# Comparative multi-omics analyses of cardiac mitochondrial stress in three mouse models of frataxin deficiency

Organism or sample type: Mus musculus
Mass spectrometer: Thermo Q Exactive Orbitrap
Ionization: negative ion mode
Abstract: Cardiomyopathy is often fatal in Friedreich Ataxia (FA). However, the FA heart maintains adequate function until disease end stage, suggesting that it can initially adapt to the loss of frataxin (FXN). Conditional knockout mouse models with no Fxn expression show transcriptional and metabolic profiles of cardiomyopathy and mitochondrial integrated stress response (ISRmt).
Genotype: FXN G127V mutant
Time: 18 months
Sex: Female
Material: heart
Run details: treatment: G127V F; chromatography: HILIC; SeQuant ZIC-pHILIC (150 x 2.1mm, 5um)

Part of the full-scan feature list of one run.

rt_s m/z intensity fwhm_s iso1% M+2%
100 125.900 2.3e4 9 - -
100 193.050 1.5e4 76 - -
103 109.000 4.4e4 60 - -
103 121.041 3.7e4 21 - -
103 179.902 1.9e4 50 - -
104 128.030 2.3e4 218 - -
104 154.037 1.8e4 33 - -
104 149.984 1.6e4 42 - -
104 175.040 1.4e4 22 - -
106 128.040 2.1e4 51 - -
106 119.976 1.9e4 14 - -
106 189.040 1.8e4 30 - -
107 150.019 7.7e4 394 17 -
107 185.057 2.0e4 260 - -
107 157.014 1.7e4 54 - -
107 150.886 1.6e4 51 - -
108 150.004 2.2e4 63 - -
108 107.956 1.5e4 23 - -
109 166.040 2.5e4 20 - -
109 132.900 2.0e4 19 - -
109 149.977 1.8e4 54 - -
109 170.010 1.6e4 9 - -
109 166.025 1.6e4 87 - -
109 160.999 1.5e4 12 - -
109 169.014 1.4e4 17 - -
111 132.982 1.4e4 13 - -
112 481.034 4.7e4 10 - -
112 403.306 3.6e4 10 - -
112 314.078 2.8e4 20 - -
112 241.056 2.6e4 25 - -
112 132.868 2.3e4 15 - -
112 297.047 2.2e4 13 - -
112 112.048 2.1e4 20 - -
112 225.062 2.0e4 9 - -
112 303.037 1.6e4 44 - -
113 417.022 9.7e4 9 - -
113 461.099 7.4e4 10 - -
113 167.837 5.4e4 32 - -
113 169.834 5.4e4 31 - -
113 393.277 5.2e4 10 - -
113 211.946 4.4e4 18 - -
113 410.221 4.3e4 10 - -
113 437.240 3.7e4 9 - -
113 109.001 3.5e4 23 - -
113 420.250 1.7e4 5 - -
113 599.401 1.7e4 6 - -
113 187.015 1.5e4 20 - -
113 231.087 1.3e4 10 - -
115 313.078 1.5e5 17 - -
115 325.184 1.2e5 11 - -
115 541.359 8.8e4 13 30 -
115 401.027 6.6e4 9 - -
115 293.180 5.5e4 10 - -
115 339.200 5.2e4 11 - -
115 412.966 2.4e4 8 - -
115 465.039 2.3e4 5 - -
115 349.130 2.2e4 8 - -
115 315.075 2.1e4 16 - -
115 160.025 2.0e4 26 - -
115 100.012 1.6e4 18 - -
116 311.168 1.5e5 14 18 -
116 350.125 1.4e5 13 - -
116 323.106 6.8e4 13 - -
116 640.399 5.5e4 8 43 -
116 531.302 3.3e4 8 - -
116 109.001 2.9e4 6 - -
116 171.831 2.9e4 38 - -
116 137.967 1.9e4 15 - -
116 172.830 1.6e4 18 - -
116 173.057 1.4e4 11 - -
116 140.072 1.4e4 10 - -
116 119.039 1.2e4 22 - -
117 353.010 8.2e4 9 - -
117 223.028 5.2e4 27 - -
117 553.285 4.8e4 8 - -
117 240.058 3.5e4 22 - -
117 325.103 2.6e4 9 - -
117 473.217 2.1e4 11 - -
117 199.097 1.5e4 9 - -
117 145.025 1.4e4 63 - -
118 333.074 1.1e5 9 - -
118 283.110 3.3e4 9 - -
118 443.088 2.9e4 10 - -
118 347.151 2.5e4 9 - -
118 326.188 2.4e4 9 - -
118 184.927 2.1e4 11 - -
118 305.140 1.9e4 6 - -
120 297.153 1.0e5 11 20 -
120 281.248 4.7e4 24 - -
120 237.117 4.5e4 8 - -
120 182.930 3.5e4 18 - -
120 114.030 2.2e4 181 - -
120 138.039 1.8e4 87 - -
120 337.015 1.7e4 5 - -
120 212.056 1.7e4 78 - -
120 187.051 1.5e4 9 - -
121 279.127 1.0e5 9 - -
121 149.988 8.5e4 88 - -
121 379.076 3.7e4 9 - -
121 121.041 3.7e4 11 - -
